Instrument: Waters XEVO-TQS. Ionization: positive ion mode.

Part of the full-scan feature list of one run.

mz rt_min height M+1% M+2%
104.732 4.17 7.5e6 - -
347.751 4.27 9.0e6 - -
166.450 4.27 8.1e6 - -
200.061 4.27 7.7e6 - -
164.465 4.32 7.4e6 - -
163.249 4.32 7.4e6 - -
185.272 4.38 1.4e7 - -
184.440 4.38 8.7e6 - -
59.338 4.48 8.1e6 - -
216.899 4.53 1.7e7 - -
180.471 4.53 1.7e7 - -
214.722 4.69 1.7e7 - -
214.786 4.69 1.7e7 - -
218.563 4.69 8.4e6 - -
183.032 4.75 3.5e7 - -
182.840 4.75 3.1e7 - -
214.850 4.75 2.0e7 - -
215.042 4.75 1.9e7 - -
215.170 4.75 1.8e7 - -
217.155 4.75 1.7e7 - -
217.219 4.75 1.5e7 - -
215.234 4.75 1.4e7 - -
243.018 4.75 1.3e7 - -
219.011 4.75 1.2e7 - -
219.075 4.75 1.1e7 - -
241.930 4.75 8.4e6 - -
182.968 4.80 3.6e7 - -
238.921 4.80 3.2e7 - -
182.904 4.80 3.2e7 - -
238.793 4.80 3.2e7 - -
183.096 4.80 3.1e7 - -
239.177 4.80 3.1e7 - -
239.113 4.80 3.1e7 - -
238.857 4.80 3.0e7 - -
179.126 4.80 2.8e7 - -
238.729 4.80 2.8e7 - -
239.241 4.80 2.7e7 - -
178.870 4.80 2.7e7 - -
183.224 4.80 2.7e7 - -
178.806 4.80 2.6e7 - -
